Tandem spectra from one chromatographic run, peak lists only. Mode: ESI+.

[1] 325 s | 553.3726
85.0324 | 8
143.0014 | 7
169.0503 | 18
187.0571 | 21
198.0936 | 9
211.1398 | 52
212.1135 | 9
229.0856 | 6
263.1041 | 7
271.1992 | 6
349.1815 | 10
357.1946 | 100
358.1946 | 34
374.1747 | 7
383.2105 | 5
407.2763 | 93
408.2884 | 32
497.2764 | 9
516.0573 | 17
546.0201 | 8

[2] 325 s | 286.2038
105.0376 | 7
129.0592 | 11
146.0657 | 29
147.0735 | 19
159.0705 | 24
160.0851 | 9
170.0672 | 7
172.0765 | 16
173.0813 | 9
174.0612 | 5
175.0631 | 41
184.0821 | 5
186.0582 | 100
187.0640 | 6
188.0760 | 45
200.1083 | 8
202.0919 | 9
210.0915 | 12
216.1149 | 7
284.2002 | 6
284.3418 | 42

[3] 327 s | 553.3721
85.0323 | 8
158.9819 | 5
161.1350 | 11
169.0544 | 7
184.0681 | 9
187.0550 | 20
198.2458 | 6
211.1345 | 83
212.1411 | 14
219.1519 | 6
237.1495 | 8
244.8318 | 13
245.0413 | 9
245.1711 | 10
246.1902 | 6
271.1779 | 7
301.0338 | 5
307.1808 | 6
319.1260 | 7
331.1713 | 6
357.1920 | 94
358.1970 | 17
359.1915 | 5
363.1432 | 8
381.2728 | 6
383.2044 | 13
407.2795 | 100
408.2805 | 20
409.2963 | 13
411.2127 | 7
428.2147 | 8
481.2731 | 6
493.0771 | 10
497.2704 | 9
532.1962 | 10

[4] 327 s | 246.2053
128.0834 | 6
149.0241 | 7
159.0703 | 5
174.1310 | 4
182.0844 | 6
189.1181 | 8
200.1080 | 5
204.1407 | 6
216.1437 | 15
217.1432 | 6
218.0681 | 4
230.1595 | 100
231.0021 | 4
231.1621 | 32
232.1670 | 5
244.1764 | 8

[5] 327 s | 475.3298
91.0601 | 5
144.0704 | 4
147.1191 | 14
211.1025 | 7
226.1330 | 5
235.0279 | 6
249.1495 | 7
251.0493 | 100
252.0538 | 19
253.0585 | 7
307.1126 | 81
308.1071 | 11
329.1097 | 7
363.1726 | 77
363.7957 | 3
364.1734 | 22
381.1916 | 6
390.9926 | 4
403.2119 | 7
434.1312 | 9
473.3332 | 6
473.4462 | 9

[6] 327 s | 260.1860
93.0721 | 17
107.0459 | 19
133.0505 | 14
147.0660 | 18
147.1238 | 22
148.0763 | 17
174.0637 | 18
175.0659 | 100
176.0713 | 16
178.1578 | 13
187.0638 | 21
188.0755 | 36
217.1654 | 18
245.1311 | 13
258.1461 | 33

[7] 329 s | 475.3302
175.0196 | 4
234.0320 | 4
250.9334 | 4
251.0515 | 100
252.0576 | 4
268.2048 | 6
287.1949 | 4
288.1895 | 6
290.0212 | 4
307.1179 | 93
308.1190 | 10
311.1820 | 6
312.9612 | 8
363.1776 | 59
364.1768 | 17
365.1783 | 4
413.2961 | 5
419.2431 | 5
430.0631 | 4
473.3627 | 6

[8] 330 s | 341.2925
144.0244 | 46
146.0664 | 53
160.0801 | 44
175.0679 | 100
183.0748 | 53
184.0809 | 71
186.0496 | 93
188.0763 | 73
198.0932 | 59
214.0951 | 42
298.2420 | 47

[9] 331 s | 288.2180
104.0467 | 4
132.0523 | 5
146.0677 | 22
147.0686 | 12
160.0766 | 4
172.0761 | 10
174.0681 | 5
175.0675 | 46
176.0691 | 10
179.1118 | 4
186.0577 | 42
187.0557 | 8
188.0783 | 19
189.0829 | 6
190.0853 | 4
199.1081 | 5
200.0795 | 4
201.0835 | 5
202.0921 | 4
203.1035 | 4
214.0857 | 5
223.1138 | 6
285.3367 | 4
286.1835 | 100

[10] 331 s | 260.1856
110.9855 | 25
118.0721 | 28
146.0621 | 35
147.0695 | 75
148.0762 | 34
159.0701 | 100
169.0542 | 30
172.0761 | 30
175.0670 | 90
176.0740 | 44
185.0551 | 25
186.0549 | 44
188.0733 | 70
205.1526 | 21
242.1559 | 26
258.1605 | 64

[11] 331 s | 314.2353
134.0964 | 29
146.0586 | 42
160.0766 | 36
174.0635 | 100
175.0630 | 98
176.0707 | 31
184.0852 | 26
186.0887 | 30
188.0762 | 90
195.2059 | 27
197.0895 | 57
210.0848 | 37
212.0759 | 32
216.1143 | 57
229.1526 | 27
284.1565 | 40
312.2009 | 45

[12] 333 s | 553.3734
85.0207 | 3
89.0641 | 3
99.0501 | 2
139.9085 | 2
151.0388 | 2
169.0488 | 7
171.1330 | 3
187.0632 | 18
211.1332 | 63
212.1353 | 6
221.0342 | 2
226.0375 | 4
227.1026 | 2
229.1436 | 3
244.1246 | 3
253.1097 | 2
281.1246 | 3
308.2773 | 2
313.3680 | 2
339.1774 | 2
349.1817 | 2
357.1917 | 77
358.1954 | 17
373.1398 | 2
378.2921 | 2
379.9925 | 3
383.1986 | 3
407.2774 | 100
408.2773 | 23
409.2864 | 2
476.3363 | 3
493.2762 | 2
551.3060 | 2

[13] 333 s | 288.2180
91.0602 | 7
146.0650 | 22
147.0746 | 11
158.0672 | 7
159.0706 | 13
174.0763 | 7
175.0643 | 100
176.0764 | 8
186.0608 | 53
187.0597 | 11
188.0768 | 16
189.0796 | 19
198.0936 | 5
200.0855 | 6
202.0944 | 12
214.1329 | 9
215.1135 | 7
249.1600 | 5
258.1852 | 8
286.1866 | 96

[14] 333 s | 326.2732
121.0554 | 18
121.1045 | 31
137.1327 | 22
146.0334 | 54
159.0745 | 84
160.0771 | 37
162.0509 | 33
167.0842 | 22
168.0864 | 27
170.0673 | 20
172.0770 | 56
173.0886 | 33
174.0892 | 22
184.0807 | 100
185.0882 | 96
186.0194 | 18
186.0976 | 59
190.0377 | 26
198.0827 | 13
207.0292 | 22
209.0795 | 45
211.0659 | 18
214.1329 | 22
221.1028 | 23
222.0114 | 25
227.0889 | 26
242.1566 | 28
245.1116 | 33
251.1461 | 20
253.1097 | 23
270.1925 | 19
271.1269 | 71
273.1448 | 30
305.1515 | 22
307.2596 | 23

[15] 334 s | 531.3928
73.0613 | 4
83.0784 | 4
95.0919 | 16
97.0683 | 8
99.0796 | 6
107.0891 | 5
109.1023 | 6
111.1193 | 9
112.0898 | 6
115.0788 | 6
119.0928 | 7
120.0965 | 9
123.0907 | 7
129.1317 | 5
132.0966 | 4
135.1212 | 28
137.1362 | 20
138.1423 | 7
153.1313 | 100
154.1352 | 11
155.1454 | 11
161.1362 | 48
163.1482 | 7
171.1428 | 36
174.1565 | 5
179.1459 | 56
181.1603 | 6
189.1535 | 5
242.1566 | 5
269.1772 | 5
286.7096 | 5
363.1720 | 4
405.2247 | 3
419.2275 | 5
483.3178 | 3
531.3889 | 18

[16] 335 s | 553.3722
122.1382 | 11
129.0958 | 10
154.1256 | 18
159.1272 | 10
168.8728 | 14
173.0735 | 18
181.1574 | 18
185.0907 | 12
187.0645 | 10
211.1328 | 59
212.1308 | 12
220.0786 | 13
237.1530 | 57
238.1565 | 12
253.1508 | 16
256.1414 | 14
277.1316 | 14
286.1925 | 13
296.1336 | 12
301.0572 | 11
312.2076 | 10
357.1913 | 100
358.1935 | 24
383.2089 | 18
384.2028 | 12
385.2274 | 12
394.1643 | 11
401.2428 | 13
407.2845 | 90
408.2841 | 39
409.2911 | 78
426.2270 | 17
434.3057 | 11
437.2198 | 17
512.3151 | 19
535.3500 | 23

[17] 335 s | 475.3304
147.1167 | 5
175.0244 | 11
194.0065 | 5
251.0511 | 94
252.0668 | 5
253.0596 | 4
286.1925 | 5
307.1176 | 81
308.1277 | 13
309.1180 | 9
323.0794 | 5
345.1562 | 8
363.1750 | 100
363.2701 | 5
364.1826 | 13

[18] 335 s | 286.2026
91.0604 | 7
116.0658 | 6
118.0658 | 8
131.0733 | 5
134.1119 | 5
142.0810 | 6
146.0671 | 30
147.0780 | 9
172.0853 | 9
174.0735 | 10
175.0668 | 100
183.1015 | 5
184.0948 | 8
186.0595 | 34
187.0613 | 12
188.0748 | 19
198.0941 | 10
200.0728 | 9
201.0748 | 18
202.0899 | 8
203.0956 | 6
214.1271 | 10
225.9231 | 6
232.0869 | 5
271.1421 | 6
284.2010 | 7
284.3388 | 21

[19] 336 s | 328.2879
130.0681 | 7
138.0153 | 5
141.0723 | 5
142.9714 | 4
158.0676 | 8
159.0717 | 42
160.0821 | 8
162.0189 | 4
168.0837 | 9
172.0807 | 15
173.0867 | 4
183.0670 | 5
184.0811 | 19
185.0901 | 24
186.0981 | 5
190.1899 | 5
198.0941 | 15
206.1318 | 4
214.1148 | 4
245.0823 | 4
256.1312 | 5
270.2005 | 6
273.1349 | 5
291.2288 | 4
299.0255 | 4
308.2108 | 5
326.2525 | 100
326.3802 | 13

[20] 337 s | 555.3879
141.9969 | 9
187.0551 | 18
211.1337 | 55
213.1450 | 9
223.0760 | 12
237.1500 | 13
239.1682 | 59
259.1689 | 9
260.1653 | 8
267.2350 | 10
288.1681 | 8
296.1543 | 7
299.0905 | 8
313.1012 | 18
317.1250 | 10
352.8954 | 7
357.1965 | 74
358.1979 | 11
383.2148 | 18
384.2159 | 8
385.2262 | 13
386.2509 | 9
407.2807 | 13
408.2846 | 8
409.2975 | 100
410.3031 | 27
411.1278 | 10
411.3161 | 7
412.2017 | 8
423.2169 | 7
426.2198 | 7
426.3964 | 7
437.2447 | 7
541.5157 | 7
552.0985 | 8
553.3312 | 38

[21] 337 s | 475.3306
147.1238 | 5
175.0153 | 7
251.0520 | 100
252.0565 | 6
269.0559 | 8
307.1125 | 64
308.1161 | 20
309.1279 | 14
363.1726 | 62
364.1791 | 31
365.1785 | 5
371.4419 | 5
381.1732 | 5
404.2110 | 5
419.2268 | 7
432.1016 | 5
451.2573 | 5
473.4462 | 6

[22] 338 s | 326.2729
81.0710 | 10
95.0192 | 12
98.0628 | 13
130.0676 | 16
137.0131 | 9
145.0514 | 10
146.0357 | 20
159.0715 | 100
160.0706 | 21
167.0794 | 9
168.0779 | 8
172.0732 | 43
172.9554 | 8
173.0443 | 9
174.0889 | 10
175.0996 | 9
183.0835 | 11
184.0799 | 63
185.0119 | 8
185.0838 | 55
186.0935 | 19
187.0899 | 11
190.0397 | 12
191.0428 | 13
198.0933 | 9
199.1084 | 14
203.0766 | 9
209.1252 | 9
213.1264 | 11
217.0809 | 13
227.1022 | 9
245.1077 | 12
268.1632 | 8
273.1671 | 8
324.2289 | 10

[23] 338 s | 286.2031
105.0374 | 14
118.0653 | 9
133.0946 | 15
146.0638 | 23
147.0717 | 36
159.0737 | 28
160.0878 | 12
174.0637 | 10
175.0674 | 100
176.0659 | 19
183.0835 | 11
186.0610 | 33
187.0641 | 12
188.0664 | 33
189.0831 | 11
190.0836 | 12
199.1084 | 12
200.0720 | 9
202.0847 | 28
214.0859 | 9
215.1038 | 10
268.1841 | 30
275.1708 | 10
284.3357 | 38

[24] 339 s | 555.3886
67.0607 | 5
169.0528 | 15
174.9984 | 5
187.0580 | 6
188.0590 | 6
198.0933 | 12
209.0884 | 6
211.1367 | 56
213.1171 | 5
229.1432 | 6
239.1675 | 17
257.1820 | 5
283.1692 | 5
286.1806 | 6
288.2006 | 5
296.1982 | 6
348.9787 | 5
357.1896 | 67
358.1927 | 16
370.2267 | 5
373.1516 | 5
383.2058 | 6
385.2233 | 31
386.2088 | 6
391.1817 | 6
407.2581 | 5
409.2982 | 100
410.2958 | 24
411.2942 | 5
412.2216 | 5
437.2278 | 9
510.5688 | 6
530.8737 | 5
535.3151 | 5
552.3073 | 5
553.3434 | 18

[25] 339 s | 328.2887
145.0591 | 8
158.9980 | 8
159.0723 | 100
160.0849 | 9
168.0779 | 9
172.0792 | 35
173.0812 | 6
174.0974 | 8
184.0787 | 24
185.0960 | 7
186.0919 | 11
189.0831 | 7
191.0428 | 9
198.1023 | 6
201.0198 | 8
203.0221 | 10
214.1326 | 11
227.0926 | 11
245.1137 | 8
255.1365 | 5
263.0576 | 6
270.1712 | 9
273.1371 | 11
326.2499 | 84
326.3910 | 8

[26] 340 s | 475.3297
140.1496 | 6
147.1161 | 7
149.1331 | 10
172.1141 | 7
174.1310 | 9
212.1040 | 7
251.0490 | 100
252.0355 | 7
269.0513 | 7
272.9654 | 7
286.1972 | 7
294.1612 | 11
307.1140 | 65
307.6951 | 5
308.1136 | 21
309.1055 | 5
363.1772 | 66
364.1802 | 24
375.0407 | 13
390.0983 | 5
419.2273 | 9
432.1196 | 7

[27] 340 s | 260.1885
56.9369 | 26
120.0475 | 31
146.0630 | 26
147.0620 | 32
159.0703 | 49
162.0588 | 22
173.0979 | 23
175.0650 | 100
176.0710 | 19
186.0667 | 16
188.0765 | 25
199.0904 | 23
244.1743 | 38
245.1512 | 21
246.1802 | 19

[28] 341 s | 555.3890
143.0017 | 3
159.0708 | 4
169.0466 | 13
187.0620 | 8
211.1349 | 43
212.1324 | 10
229.1513 | 3
239.1660 | 17
240.1771 | 3
245.0421 | 3
246.1809 | 3
281.6917 | 3
288.2014 | 3
313.1043 | 4
314.0924 | 3
321.1685 | 3
325.1217 | 3
339.1778 | 4
351.1264 | 3
357.1942 | 55
358.2066 | 3
359.1990 | 5
361.1345 | 3
385.2280 | 40
386.2298 | 3
387.2378 | 3
388.9419 | 3
409.2983 | 100
410.2935 | 25
412.2228 | 4
437.2193 | 3
451.2467 | 3
457.2090 | 3
468.2883 | 3
535.3491 | 3
553.3232 | 3

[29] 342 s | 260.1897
93.0478 | 8
103.0547 | 12
130.0607 | 13
133.0509 | 17
146.0647 | 12
147.0715 | 11
148.0690 | 14
174.0558 | 11
175.0658 | 100
187.0643 | 10
188.0753 | 28
200.1008 | 12
230.1557 | 18
231.1553 | 11
244.1740 | 56
245.1806 | 33
258.1561 | 9

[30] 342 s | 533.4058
65.0408 | 3
79.0581 | 2
83.0859 | 4
90.9874 | 2
93.0724 | 2
95.0892 | 7
97.0629 | 7
97.1075 | 3
99.0820 | 2
107.0888 | 3
109.1137 | 2
111.1149 | 8
115.1092 | 3
121.1022 | 6
122.1098 | 2
135.1203 | 22
136.1228 | 2
141.1479 | 2
143.1084 | 3
153.1316 | 100
154.1348 | 6
163.1525 | 43
164.1586 | 5
171.1416 | 31
172.1472 | 2
181.1622 | 59
182.1626 | 13
189.1626 | 4
199.1717 | 27
200.1754 | 8
217.1878 | 3
229.1535 | 2
253.1303 | 3
531.4041 | 6

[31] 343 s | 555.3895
153.1376 | 6
163.1563 | 6
169.0517 | 18
181.1569 | 8
186.0628 | 4
187.0630 | 23
188.0727 | 6
197.0900 | 4
201.0110 | 4
211.1359 | 56
212.1337 | 16
221.1627 | 4
239.1680 | 52
245.1116 | 6
263.1455 | 4
270.1925 | 5
301.1006 | 5
306.1209 | 5
333.8685 | 6
341.1288 | 6
341.2584 | 4
357.1927 | 99
358.1970 | 14
363.2448 | 4
369.2221 | 5
385.2263 | 28
386.2255 | 6
409.1923 | 6
409.2962 | 100
409.9475 | 4
410.2979 | 40
411.2000 | 6
411.2870 | 6
422.3132 | 4
444.2844 | 5
553.3310 | 5

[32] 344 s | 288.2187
93.0600 | 5
146.0667 | 20
146.1284 | 6
147.0699 | 8
159.0717 | 5
162.0484 | 8
172.0719 | 7
174.0639 | 11
175.0658 | 48
176.0785 | 15
184.0770 | 6
184.2241 | 6
186.0606 | 35
187.0640 | 6
188.0752 | 16
189.0775 | 9
196.0801 | 5
200.0722 | 6
201.0777 | 8
202.0970 | 7
215.0947 | 6
216.1055 | 6
263.1869 | 5
286.1839 | 100

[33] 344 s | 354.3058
159.0739 | 62
160.0770 | 16
172.0821 | 100
173.0852 | 16
184.0770 | 14
186.0923 | 22
282.1942 | 24
317.2390 | 14
352.2716 | 32

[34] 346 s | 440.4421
83.0921 | 7
102.0990 | 8
110.1077 | 5
183.1612 | 8
202.1239 | 9
231.9500 | 8
283.2676 | 38
284.2725 | 10
285.2862 | 6
300.2899 | 19
301.2993 | 9
340.3227 | 100
341.3288 | 15
342.3268 | 7
366.3245 | 8
384.3494 | 7
396.2409 | 9

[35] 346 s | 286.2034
128.0689 | 10
130.0676 | 8
133.0578 | 13
143.0699 | 13
146.0588 | 24
147.0697 | 12
156.0698 | 12
175.0630 | 95
186.0603 | 100
187.0638 | 48
188.0763 | 17
189.0831 | 11
190.0836 | 10
199.0724 | 7
201.0837 | 24
202.0923 | 10
244.1342 | 9
284.1676 | 12

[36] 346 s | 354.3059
159.0700 | 88
172.0777 | 62
173.0845 | 76
184.0763 | 100
185.0900 | 30
195.1705 | 28
198.0933 | 36
210.0758 | 29
213.1636 | 21
228.1408 | 21
290.1191 | 21
296.2969 | 18
298.2202 | 21
352.2728 | 98

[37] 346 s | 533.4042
71.0916 | 2
81.0749 | 4
83.0901 | 11
84.0945 | 3
97.0679 | 9
107.0867 | 4
109.1064 | 6
111.1171 | 13
115.0816 | 3
119.0926 | 3
121.1033 | 4
122.1024 | 4
123.1117 | 2
125.1111 | 3
126.1072 | 3
129.0808 | 3
135.1218 | 26
136.1267 | 4
139.1244 | 5
153.1313 | 100
154.1339 | 19
155.1368 | 2
157.1576 | 4
158.1288 | 2
163.1515 | 56
164.1535 | 10
171.1409 | 58
172.1449 | 5
181.1632 | 77
182.1678 | 13
183.1698 | 2
195.1082 | 2
199.1741 | 53
200.1892 | 6
217.1800 | 4
345.1193 | 3

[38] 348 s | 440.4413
102.0969 | 7
121.0694 | 8
283.2686 | 95
284.2723 | 14
300.2857 | 15
301.3041 | 5
340.3262 | 100
341.3327 | 40
342.3190 | 13
366.3372 | 10
384.3391 | 9
438.4057 | 10

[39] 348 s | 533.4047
79.0605 | 4
83.0897 | 5
93.0661 | 3
95.0890 | 17
96.0973 | 5
97.0676 | 11
97.1059 | 18
101.0648 | 4
102.0669 | 3
107.0922 | 5
108.0972 | 4
109.1029 | 3
111.1163 | 14
115.0897 | 7
121.1051 | 7
135.1200 | 27
137.1402 | 3
139.1104 | 7
143.1151 | 4
153.1312 | 100
154.1321 | 7
163.1507 | 75
164.1512 | 7
165.1572 | 3
171.1431 | 46
172.1449 | 8
181.1626 | 97
182.1687 | 9
183.1614 | 8
189.1535 | 3
190.1630 | 4
199.1739 | 47
200.1827 | 9
209.0334 | 4
298.7713 | 4
329.0953 | 4

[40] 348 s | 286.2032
118.0655 | 14
146.0653 | 24
159.0705 | 36
160.0690 | 14
162.0631 | 9
170.1005 | 10
172.0932 | 11
174.0600 | 17
175.0696 | 100
176.0628 | 24
177.0622 | 12
184.0770 | 12
186.0592 | 68
187.0601 | 13
188.0727 | 37
201.0861 | 6
218.1155 | 12
284.3443 | 19

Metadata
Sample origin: Pseudomonas aeruginosa
Acquired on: microTOF LC
Study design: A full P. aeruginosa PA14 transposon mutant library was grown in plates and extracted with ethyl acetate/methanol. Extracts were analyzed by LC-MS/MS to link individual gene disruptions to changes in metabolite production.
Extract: ethyl acetate/methanol
Strain: PA14
Genotype: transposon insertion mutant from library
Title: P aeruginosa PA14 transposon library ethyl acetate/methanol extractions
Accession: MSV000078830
